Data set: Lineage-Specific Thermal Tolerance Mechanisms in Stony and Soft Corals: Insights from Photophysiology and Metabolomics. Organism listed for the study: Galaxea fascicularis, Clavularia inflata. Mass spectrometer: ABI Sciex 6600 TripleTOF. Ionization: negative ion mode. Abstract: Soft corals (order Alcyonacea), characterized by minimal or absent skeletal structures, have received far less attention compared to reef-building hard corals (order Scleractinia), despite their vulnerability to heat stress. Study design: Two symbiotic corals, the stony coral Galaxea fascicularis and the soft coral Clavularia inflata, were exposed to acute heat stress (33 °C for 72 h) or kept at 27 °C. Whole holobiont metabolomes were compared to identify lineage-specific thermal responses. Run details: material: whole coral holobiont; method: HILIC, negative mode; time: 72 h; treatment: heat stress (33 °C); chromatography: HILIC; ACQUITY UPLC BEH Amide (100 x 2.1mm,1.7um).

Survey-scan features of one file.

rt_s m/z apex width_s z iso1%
25 679.4797 7.8e4 4 1 38
25 351.1189 6.4e4 4 1 19
25 298.0022 6.2e4 5 1 15
25 265.1481 1.4e6 4 1 12
25 593.4240 3.9e5 5 1 38
25 309.1729 2.2e5 6 1 16
25 621.4522 1.2e5 4 1 40
25 651.4481 8.2e4 4 1 36
25 465.3027 6.2e4 4 1 32
26 579.4071 3.7e5 4 1 39
26 565.3929 2.7e5 4 1 37
26 223.1005 9.6e4 5 1 11
26 551.3744 6.8e4 4 - -
27 209.0845 7.3e4 5 1 10
27 339.1992 2.8e5 3 1 22
27 485.2801 5.1e4 3 1 29
28 311.1681 6.3e5 3 1 19
28 325.1814 6.1e5 4 1 20
28 487.1817 2.7e5 4 1 29
28 126.9045 1.5e5 7 - -
28 177.0664 8.3e4 3 1 10
28 275.0221 6.6e4 5 1 12
28 623.4317 5.1e4 3 1 42
28 331.0593 4.6e4 4 1 15
28 552.3736 3.4e4 5 1 37
29 281.1421 8.6e5 3 1 14
29 297.1523 2.9e5 3 1 17
29 529.3902 1.5e5 3 1 34
29 557.4215 1.3e5 3 1 39
29 609.4173 7.7e4 3 1 38
29 595.4041 6.6e4 3 1 32
29 369.1931 5.4e4 4 1 17
29 473.1647 5.4e4 3 1 30
29 419.1067 5.3e4 4 1 24
29 251.0957 3.2e5 3 1 12
29 744.5384 6.9e4 3 - -
29 493.0080 6.4e4 5 1 18
29 323.1599 3.5e4 4 - -
29 413.2187 3.4e4 3 1 32
30 716.5118 2.5e5 2 1 48
30 742.5237 4.0e4 2 - -
30 666.4741 1.6e6 3 1 44
30 248.9731 9.5e5 12 1 3
30 694.5042 6.8e5 3 1 46
30 206.0123 3.9e5 4 1 8
30 692.4896 2.9e5 3 - -
30 660.4846 2.3e5 3 1 41
30 80.9652 1.3e5 3 - -
30 699.4424 7.8e4 3 - -
30 780.5499 5.1e4 3 - -
30 159.9702 4.5e4 3 - -
30 813.5980 3.4e4 3 1 63
30 394.1240 3.4e4 3 - -
31 406.1605 2.8e6 3 1 21
31 303.0980 2.8e6 3 1 16
31 672.5200 2.0e6 3 1 42
31 572.1159 8.5e5 3 1 26
31 275.1678 5.9e5 3 1 11
31 341.1775 5.6e5 3 1 20
31 257.0561 5.2e5 4 1 16
31 276.0868 3.4e5 3 1 18
31 664.4575 2.6e5 3 1 47
31 355.1928 2.6e5 3 1 22
31 289.0818 1.8e5 3 1 16
31 156.0659 1.8e5 3 - -
31 604.4207 1.7e5 2 - -
31 640.4576 1.4e5 3 1 45
31 632.4504 1.4e5 3 1 53
31 279.1167 1.1e5 3 - -
31 61.9887 9.8e4 5 - -
31 631.4372 9.7e4 2 - -
31 628.4566 8.5e4 3 - -
31 638.4409 7.8e4 3 1 42
31 656.4842 7.1e4 3 - -
31 223.0338 6.5e4 2 - -
31 329.1236 5.4e4 3 1 20
31 678.4704 4.3e4 3 1 56
31 259.0693 4.1e4 4 - -
31 721.5173 3.7e4 5 - -
31 239.0943 3.4e4 3 - -
31 230.0446 3.4e4 3 - -
32 644.4902 7.0e6 2 1 40
32 642.4726 8.8e5 3 1 44
32 616.4576 8.4e5 3 - -
32 670.5046 7.9e5 2 1 52
32 327.1621 7.6e5 3 1 21
32 1078.5674 2.7e5 2 1 83
32 614.4416 2.5e5 3 1 44
32 1018.5477 2.2e5 3 1 80
32 392.1434 2.2e5 3 1 22
32 438.1485 1.7e5 3 1 22
32 491.0942 1.5e5 3 - -
32 321.1065 1.4e5 3 1 17
32 558.0992 1.3e5 3 - -
32 618.4594 1.2e5 2 - -
32 586.4101 1.2e5 3 - -
32 124.9906 8.5e4 5 - -
32 600.4257 8.1e4 2 - -
32 213.0651 7.8e4 3 - -
32 719.4916 7.0e4 3 - -
